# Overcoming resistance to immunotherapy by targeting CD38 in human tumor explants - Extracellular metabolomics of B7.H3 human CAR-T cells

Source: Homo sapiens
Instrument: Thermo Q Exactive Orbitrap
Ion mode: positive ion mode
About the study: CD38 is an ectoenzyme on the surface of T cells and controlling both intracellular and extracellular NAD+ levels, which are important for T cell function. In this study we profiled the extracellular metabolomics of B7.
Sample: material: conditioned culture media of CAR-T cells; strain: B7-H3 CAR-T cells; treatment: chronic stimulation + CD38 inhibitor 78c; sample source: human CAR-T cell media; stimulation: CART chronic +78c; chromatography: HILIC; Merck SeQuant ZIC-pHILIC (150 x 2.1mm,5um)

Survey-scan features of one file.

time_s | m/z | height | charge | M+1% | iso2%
332 | 420.150 | 6.4e5 | - | - | -
332 | 201.168 | 5.4e5 | - | - | -
332 | 95.061 | 5.4e5 | - | - | -
332 | 75.032 | 4.6e5 | - | - | -
332 | 291.082 | 4.5e5 | - | - | -
333 | 269.125 | 5.5e5 | - | - | -
333 | 197.092 | 3.9e5 | - | - | -
334 | 174.132 | 5.4e5 | - | - | -
335 | 132.118 | 1.4e6 | - | - | -
335 | 173.088 | 3.8e5 | - | - | -
337 | 230.114 | 2.7e6 | 1 | 13 | -
337 | 132.144 | 1.7e6 | - | - | -
337 | 175.119 | 8.5e5 | - | - | -
337 | 227.087 | 5.9e5 | - | - | -
337 | 86.119 | 4.1e5 | - | - | -
338 | 132.120 | 1.1e6 | - | - | -
338 | 170.093 | 3.6e5 | - | - | -
338 | 171.149 | 3.3e5 | - | - | -
339 | 132.084 | 1.2e6 | - | - | -
339 | 151.144 | 6.7e5 | - | - | -
340 | 527.226 | 6.4e5 | - | - | -
340 | 176.092 | 4.4e5 | - | - | -
340 | 264.134 | 3.6e5 | - | - | -
341 | 320.134 | 1.1e6 | - | - | -
342 | 199.089 | 7.0e5 | - | - | -
342 | 200.092 | 4.9e5 | - | - | -
342 | 97.076 | 4.1e5 | - | - | -
342 | 168.077 | 3.8e5 | - | - | -
342 | 164.067 | 3.7e5 | - | - | -
342 | 246.078 | 3.7e5 | - | - | -
342 | 276.069 | 3.7e5 | - | - | -
342 | 392.173 | 3.3e5 | - | - | -
343 | 125.071 | 2.7e6 | - | - | -
343 | 123.055 | 1.8e6 | - | - | -
343 | 153.066 | 1.6e6 | - | - | -
343 | 526.223 | 1.4e6 | - | - | -
343 | 202.119 | 1.3e6 | - | - | -
343 | 158.082 | 1.1e6 | - | - | -
343 | 277.066 | 9.8e5 | - | - | -
343 | 271.110 | 9.5e5 | 1 | 17 | -
343 | 128.954 | 5.5e5 | - | - | -
343 | 220.082 | 5.3e5 | - | - | -
343 | 128.107 | 5.1e5 | - | - | -
343 | 249.108 | 5.0e5 | - | - | -
343 | 112.040 | 4.0e5 | - | - | -
343 | 264.108 | 3.8e5 | - | - | -
343 | 168.139 | 3.8e5 | - | - | -
343 | 144.139 | 3.6e5 | - | - | -
343 | 290.087 | 3.4e5 | - | - | -
345 | 124.087 | 3.0e6 | - | - | -
345 | 370.234 | 1.6e6 | 1 | 20 | -
345 | 239.139 | 1.4e6 | - | - | -
345 | 114.092 | 1.2e6 | - | - | -
345 | 98.071 | 8.4e5 | - | - | -
345 | 215.067 | 8.1e5 | - | - | -
345 | 217.119 | 7.6e5 | - | - | -
345 | 275.124 | 4.8e5 | - | - | -
345 | 174.076 | 4.1e5 | - | - | -
345 | 276.090 | 4.0e5 | - | - | -
345 | 85.029 | 3.5e5 | - | - | -
345 | 296.124 | 3.3e5 | - | - | -
346 | 194.085 | 1.2e6 | - | - | -
346 | 286.140 | 5.9e5 | - | - | -
347 | 163.072 | 9.5e5 | - | - | -
347 | 123.041 | 5.7e5 | - | - | -
347 | 183.077 | 3.5e5 | - | - | -
348 | 202.108 | 3.6e5 | - | - | -
349 | 160.097 | 9.1e5 | - | - | -
349 | 134.118 | 4.1e5 | - | - | -
350 | 112.051 | 1.6e6 | - | - | -
350 | 132.117 | 8.9e5 | - | - | -
350 | 265.118 | 6.5e5 | - | - | -
352 | 193.155 | 2.7e6 | 1 | 9 | -
352 | 176.066 | 2.1e6 | - | - | -
352 | 350.183 | 1.6e6 | - | - | -
352 | 127.087 | 1.6e6 | - | - | -
352 | 106.086 | 1.2e6 | - | - | -
352 | 466.202 | 1.0e6 | - | - | -
352 | 329.143 | 7.4e5 | - | - | -
352 | 125.083 | 4.8e5 | - | - | -
352 | 123.067 | 4.7e5 | - | - | -
353 | 304.151 | 2.3e6 | - | - | -
353 | 132.119 | 1.2e6 | - | - | -
354 | 195.038 | 1.5e6 | - | - | -
354 | 326.193 | 7.2e5 | - | - | -
355 | 132.143 | 2.5e6 | - | - | -
355 | 86.094 | 2.1e6 | - | - | -
355 | 80.050 | 1.2e6 | - | - | -
355 | 86.100 | 1.1e6 | - | - | -
355 | 86.118 | 7.9e5 | - | - | -
356 | 133.108 | 2.1e6 | - | - | -
356 | 82.065 | 9.5e5 | - | - | -
357 | 118.080 | 2.4e6 | - | - | -
357 | 132.142 | 2.2e6 | - | - | -
357 | 115.076 | 9.6e5 | - | - | -
358 | 132.113 | 1.5e6 | - | - | -
358 | 118.120 | 1.2e6 | - | - | -
358 | 120.093 | 9.5e5 | - | - | -
358 | 118.079 | 9.4e5 | - | - | -
360 | 118.052 | 1.7e6 | - | - | -
